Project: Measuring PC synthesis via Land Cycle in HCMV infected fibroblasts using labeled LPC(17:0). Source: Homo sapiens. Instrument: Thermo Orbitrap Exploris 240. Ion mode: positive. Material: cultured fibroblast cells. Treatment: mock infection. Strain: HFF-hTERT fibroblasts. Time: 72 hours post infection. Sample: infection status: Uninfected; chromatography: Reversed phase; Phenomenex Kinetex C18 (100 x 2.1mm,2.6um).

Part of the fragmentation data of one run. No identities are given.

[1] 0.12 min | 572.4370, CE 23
Mz: [125.0321, 143.9318, 160.9103, 208.9297]
relInt: [96, 97, 92, 100]

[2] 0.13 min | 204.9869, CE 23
Mz: [68.0597, 88.9782, 143.8916, 168.0188, 204.9870]
relInt: [15, 23, 12, 13, 100]

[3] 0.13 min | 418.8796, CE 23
Mz: [76.3000, 82.2504, 86.1507, 94.2626, 100.8254, 119.6382, 152.6673, 185.4821, 189.9660, 206.9632, 221.7395, 334.3329, 407.5886]
relInt: [96, 83, 87, 87, 100, 96, 88, 83, 84, 92, 99, 94, 84]

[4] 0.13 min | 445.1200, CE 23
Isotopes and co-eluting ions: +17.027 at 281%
Mz: [83.9937, 140.9136, 178.8616, 261.7740, 359.0274]
relInt: [58, 48, 55, 55, 100]

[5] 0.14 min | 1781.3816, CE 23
Mz: [152.8046, 173.4678, 193.4231, 217.0738, 256.2604, 286.6429, 296.4129, 302.5107, 784.0530, 1021.6185]
relInt: [81, 78, 86, 77, 83, 79, 100, 91, 98, 85]

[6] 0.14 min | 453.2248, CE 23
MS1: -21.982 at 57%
Mz: [128.0673, 171.8744, 186.8912, 363.7889, 364.9965, 408.7863, 453.2248]
relInt: [42, 47, 47, 48, 47, 46, 100]

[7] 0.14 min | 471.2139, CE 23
Mz: [95.9045, 132.9561, 202.0656, 358.7821, 393.4721, 463.0075, 471.2154]
relInt: [23, 22, 34, 25, 20, 23, 100]

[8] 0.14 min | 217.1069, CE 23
Mz: [115.8406, 155.0706, 166.0511, 217.1068]
relInt: [21, 25, 20, 100]

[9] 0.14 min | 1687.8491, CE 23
Mz: [196.5567, 208.6178, 300.7345, 348.6930, 1041.9519]
relInt: [80, 96, 85, 89, 100]

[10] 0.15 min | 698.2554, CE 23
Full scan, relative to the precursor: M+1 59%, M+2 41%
Mz: [75.0397, 237.7824, 259.1241, 264.2057, 340.0583, 530.2565, 557.1208]
relInt: [66, 84, 74, 100, 75, 77, 69]

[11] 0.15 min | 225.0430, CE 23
Mz: [99.0872, 102.8620, 177.7938, 225.0424]
relInt: [22, 21, 26, 100]

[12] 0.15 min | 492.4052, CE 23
Mz: [70.0439, 84.0662, 142.9872, 185.9273, 225.2038, 287.1885, 366.1844, 391.1300]
relInt: [86, 74, 78, 73, 80, 92, 100, 80]

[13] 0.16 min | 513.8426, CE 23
Mz: [59.4154, 64.5850, 65.4230, 66.8063, 68.2030, 75.4726, 76.3386, 91.4344, 141.6387, 184.2109, 217.8650, 319.4442]
relInt: [78, 85, 76, 85, 88, 84, 75, 100, 74, 85, 77, 96]

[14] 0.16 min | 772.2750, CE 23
Mz: [99.1163, 117.1105, 140.1060, 154.0228, 161.9176, 181.1612, 221.0846, 322.9468, 448.6550, 552.7006, 576.2759]
relInt: [78, 76, 68, 73, 69, 71, 100, 72, 76, 77, 85]

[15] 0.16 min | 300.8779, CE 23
Mz: [56.9027, 86.9890, 100.0633, 113.1397, 164.2153, 245.0267]
relInt: [91, 93, 90, 100, 82, 93]

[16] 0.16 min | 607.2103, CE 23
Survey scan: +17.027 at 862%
Mz: [69.0437, 80.8720, 112.1246, 135.9192]
relInt: [86, 100, 98, 94]

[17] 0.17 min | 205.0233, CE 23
Mz: [56.9414, 88.9781, 151.1164, 205.0228]
relInt: [12, 12, 9, 100]

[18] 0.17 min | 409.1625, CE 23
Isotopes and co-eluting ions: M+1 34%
Mz: [56.9428, 112.1138, 249.1566, 318.7914, 334.9619, 334.9878, 395.2582, 405.8271, 409.1631]
relInt: [22, 25, 20, 37, 19, 20, 28, 22, 100]

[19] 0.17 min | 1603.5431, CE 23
Mz: [169.2963, 203.0702, 251.1107, 287.6990, 409.9048, 418.6993, 456.0059, 857.1377, 995.6827, 1392.6272]
relInt: [83, 83, 91, 82, 90, 90, 85, 84, 93, 100]

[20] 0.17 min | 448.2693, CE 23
Mz: [73.9406, 139.9794, 147.9117, 153.1221, 168.9264, 202.0654, 305.7562, 357.8657]
relInt: [63, 57, 56, 54, 57, 100, 51, 57]

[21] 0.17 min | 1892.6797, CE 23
Mz: [156.6106, 171.0052, 202.0889, 276.1009, 355.4118, 648.5378, 748.7717, 964.1088, 1778.0853]
relInt: [61, 54, 100, 54, 65, 62, 59, 59, 61]

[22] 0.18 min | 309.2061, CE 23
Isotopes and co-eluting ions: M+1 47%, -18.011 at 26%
Mz: [67.9879, 90.9768, 120.0668, 207.1094, 245.9110]
relInt: [75, 78, 77, 100, 98]

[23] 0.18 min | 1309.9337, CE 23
Mz: [221.8835, 251.9107, 261.2715, 263.0109, 310.8594, 386.8020, 387.1390, 390.6719, 443.3273, 556.4313, 1273.3361, 1280.7708]
relInt: [69, 100, 75, 75, 89, 76, 82, 96, 82, 76, 87, 96]

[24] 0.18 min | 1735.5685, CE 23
Mz: [197.7549, 307.8069, 365.5714, 419.4466, 468.4852, 568.5179, 937.1299, 1035.1627, 1139.4724]
relInt: [80, 88, 80, 79, 85, 75, 100, 87, 82]

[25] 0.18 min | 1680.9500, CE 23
Mz: [156.7890, 174.3502, 251.9453, 252.2039, 559.2148, 804.9047, 1519.3319]
relInt: [88, 100, 95, 83, 80, 91, 100]

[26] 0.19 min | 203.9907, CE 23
Mz: [95.0727, 142.8897, 176.1330, 203.9907]
relInt: [17, 14, 16, 100]

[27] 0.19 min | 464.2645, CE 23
Mz: [55.8854, 60.8133, 74.6408, 82.6131, 94.1033, 104.4043, 104.6102, 113.8226, 153.1237, 190.5334, 240.4903]
relInt: [99, 89, 92, 95, 88, 84, 85, 99, 100, 87, 84]

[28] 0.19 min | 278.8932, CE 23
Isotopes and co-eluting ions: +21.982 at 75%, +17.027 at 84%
Mz: [78.9207, 131.0957, 233.7528]
relInt: [78, 98, 100]

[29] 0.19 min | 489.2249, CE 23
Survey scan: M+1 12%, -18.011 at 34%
Mz: [85.8816, 100.1078, 133.1481, 141.1239, 202.0655, 213.7672, 311.7464]
relInt: [46, 45, 48, 46, 100, 52, 48]

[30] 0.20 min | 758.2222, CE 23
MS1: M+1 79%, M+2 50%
Mz: [88.9779, 149.0450, 167.0558, 221.0848, 225.0436, 239.0954, 281.0505, 288.9097, 295.1029, 299.0617, 341.0179, 355.0699, 359.0282, 415.0368, 429.0884, 503.1071, 537.8589, 758.2239]
relInt: [5, 8, 12, 10, 12, 15, 24, 4, 10, 100, 14, 33, 35, 40, 58, 49, 4, 9]

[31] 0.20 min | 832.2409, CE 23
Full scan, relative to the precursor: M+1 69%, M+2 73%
Mz: [120.8619, 165.9034, 202.0658, 221.0854, 221.7658, 225.0428, 239.0958, 242.1111, 281.0501, 299.0629, 355.0698, 413.8435, 415.0361, 418.6873, 429.0886, 446.1681, 776.9279, 798.2241]
relInt: [8, 8, 16, 9, 9, 9, 20, 9, 16, 29, 100, 9, 9, 9, 13, 9, 9, 9]

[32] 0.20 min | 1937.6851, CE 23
Mz: [184.1281, 233.8880, 253.9786, 413.0237, 757.6920, 1061.1141, 1120.4143, 1754.6952]
relInt: [92, 76, 100, 85, 83, 79, 78, 78]

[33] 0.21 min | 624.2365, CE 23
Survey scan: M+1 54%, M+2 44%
Mz: [77.0374, 214.8016, 312.1899, 574.3082]
relInt: [80, 90, 100, 86]

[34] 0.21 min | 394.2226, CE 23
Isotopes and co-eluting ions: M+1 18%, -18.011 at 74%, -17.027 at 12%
Mz: [132.9288, 213.7670, 271.7593, 299.2584, 364.6952]
relInt: [85, 98, 89, 100, 87]

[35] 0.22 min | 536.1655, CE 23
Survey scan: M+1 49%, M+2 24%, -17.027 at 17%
Mz: [97.9205, 111.9897, 157.1522, 202.0656, 209.0361, 281.0506, 299.0617, 415.0360, 482.0276, 503.1090]
relInt: [21, 22, 22, 49, 21, 37, 100, 39, 21, 31]

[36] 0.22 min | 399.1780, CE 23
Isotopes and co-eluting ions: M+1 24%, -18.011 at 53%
Mz: [84.1039, 96.1124, 109.0055, 111.1230, 230.1087, 232.8650, 344.2628, 399.1780]
relInt: [3, 2, 3, 2, 3, 3, 3, 100]

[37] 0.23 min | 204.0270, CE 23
Mz: [52.6372, 54.2703, 57.6880, 69.4505, 81.7672, 92.7898, 133.5166, 133.7153, 148.4170, 204.0267]
relInt: [17, 16, 16, 15, 15, 19, 15, 14, 15, 100]

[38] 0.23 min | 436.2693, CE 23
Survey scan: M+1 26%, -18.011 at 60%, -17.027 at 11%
Mz: [50.7634, 58.4458, 60.4495, 63.6316, 85.3137, 100.3201, 106.7780, 145.7067, 151.9820, 221.6738, 233.4179]
relInt: [85, 86, 92, 96, 83, 100, 100, 92, 84, 90, 98]

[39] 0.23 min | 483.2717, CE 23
Mz: [88.8785, 119.0629, 133.9979, 465.1103]
relInt: [79, 86, 82, 100]

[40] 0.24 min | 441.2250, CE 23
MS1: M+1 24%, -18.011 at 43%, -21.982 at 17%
Mz: [68.0509, 90.1223, 328.1233, 355.3504, 392.8430, 430.8113, 441.2246]
relInt: [4, 5, 5, 5, 7, 5, 100]

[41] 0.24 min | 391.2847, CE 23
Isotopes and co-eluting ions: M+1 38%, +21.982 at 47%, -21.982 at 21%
Mz: [76.0827, 147.0175, 282.9340, 301.0752]
relInt: [94, 93, 100, 99]

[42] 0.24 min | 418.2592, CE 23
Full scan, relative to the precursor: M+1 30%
Mz: [60.3311, 61.6729, 69.9593, 91.6635, 118.1916, 132.7377, 143.3530, 160.7782, 178.6915, 186.0878, 233.4909, 237.4485, 276.3703]
relInt: [100, 82, 83, 90, 90, 79, 86, 76, 94, 95, 74, 88, 81]

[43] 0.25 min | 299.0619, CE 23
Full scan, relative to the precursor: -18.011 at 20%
Mz: [91.8945, 106.0844, 170.0944, 292.1223, 299.0622]
relInt: [60, 63, 66, 60, 100]

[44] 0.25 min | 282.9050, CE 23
Mz: [50.5513, 66.4812, 72.2980, 95.9018, 142.4089, 159.7275, 223.5850, 244.0045]
relInt: [81, 80, 77, 84, 78, 88, 91, 100]

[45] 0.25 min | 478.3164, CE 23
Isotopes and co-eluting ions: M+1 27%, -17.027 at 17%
Mz: [60.6657, 64.0145, 80.8338, 83.8272, 95.7973, 114.3593, 121.8176, 152.8352, 162.5407, 177.7110, 269.1184]
relInt: [80, 100, 92, 92, 89, 98, 85, 77, 92, 88, 86]

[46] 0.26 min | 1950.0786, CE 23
Mz: [172.5467, 202.0888, 373.4637, 384.3250, 596.9443, 622.7524, 1149.6058]
relInt: [57, 100, 50, 56, 56, 58, 58]

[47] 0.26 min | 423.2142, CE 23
Mz: [61.8940, 111.0196, 154.8351, 202.9382, 213.8109, 219.0713, 269.2633, 275.1859, 423.2137]
relInt: [8, 7, 7, 7, 7, 7, 8, 8, 100]

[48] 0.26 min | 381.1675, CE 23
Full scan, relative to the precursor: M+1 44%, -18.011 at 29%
Mz: [50.7218, 57.6966, 59.3162, 66.1113, 94.8154, 101.7156, 103.5135, 106.9403, 381.1672]
relInt: [8, 6, 6, 6, 7, 6, 6, 6, 100]

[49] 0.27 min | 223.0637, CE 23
Mz: [120.8587, 200.0980, 223.0636]
relInt: [13, 13, 100]

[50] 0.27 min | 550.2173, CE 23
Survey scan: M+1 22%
Mz: [68.9756, 96.9178, 151.0698, 265.7879, 377.7733, 468.8275, 481.6516]
relInt: [82, 84, 91, 100, 91, 85, 83]

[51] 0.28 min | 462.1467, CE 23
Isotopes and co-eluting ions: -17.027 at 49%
Mz: [66.1565, 66.5228, 67.7226, 88.7227, 91.8631, 97.1409, 128.2670, 139.8515, 195.7683]
relInt: [87, 86, 100, 79, 84, 77, 85, 79, 81]

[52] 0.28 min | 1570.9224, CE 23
Mz: [154.4755, 163.0157, 243.2155, 294.2044, 414.4739, 420.1780, 443.0218, 484.6334, 591.5911, 1358.3381, 1538.7534]
relInt: [86, 92, 78, 86, 81, 88, 100, 91, 85, 85, 96]

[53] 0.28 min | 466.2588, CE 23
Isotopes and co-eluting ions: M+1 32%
Mz: [60.8964, 80.0050, 98.9994, 136.1438, 148.1157, 273.9310]
relInt: [88, 100, 97, 91, 95, 94]

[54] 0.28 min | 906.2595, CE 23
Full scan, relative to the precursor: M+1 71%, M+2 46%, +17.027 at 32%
Mz: [106.9137, 107.9668, 109.9583, 131.8659, 149.0390, 181.9864, 223.9901, 321.7807, 353.0984, 355.0708, 429.0901, 436.6849, 724.6415, 831.8713]
relInt: [37, 48, 38, 38, 36, 40, 34, 43, 42, 48, 100, 37, 41, 39]

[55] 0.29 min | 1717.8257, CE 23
Mz: [162.6946, 188.8872, 251.3098, 431.4177, 436.7600, 571.0647, 723.3991, 740.9233, 782.9568, 930.3328]
relInt: [76, 100, 91, 83, 88, 90, 100, 97, 93, 89]

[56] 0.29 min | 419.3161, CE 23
Mz: [59.0051, 69.0910, 84.0654, 88.9781, 203.0850, 261.0282, 270.3286, 275.7910, 281.2021, 354.9532]
relInt: [14, 15, 15, 28, 100, 18, 15, 19, 16, 18]

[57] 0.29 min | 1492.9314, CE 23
Mz: [154.1262, 217.2632, 227.0624, 721.6909]
relInt: [93, 100, 94, 99]

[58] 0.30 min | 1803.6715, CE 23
Mz: [150.3212, 217.1460, 273.8888, 293.9268, 439.1165, 497.3528, 510.8831, 522.6118, 554.4044, 1702.5767, 1784.2734]
relInt: [95, 83, 95, 79, 86, 89, 100, 81, 83, 95, 87]

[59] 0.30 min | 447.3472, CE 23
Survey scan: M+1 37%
Mz: [50.5855, 50.5932, 58.6868, 66.6289, 70.4494, 70.5870, 92.8308, 99.5049, 100.3998, 105.6187, 124.0550, 159.9334, 342.2213]
relInt: [88, 84, 89, 100, 92, 82, 96, 86, 99, 86, 94, 84, 83]

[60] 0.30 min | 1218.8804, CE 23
Mz: [209.7779, 255.8923, 495.2388, 542.3401, 632.3261, 950.4343, 1004.3583]
relInt: [100, 84, 86, 85, 92, 83, 98]
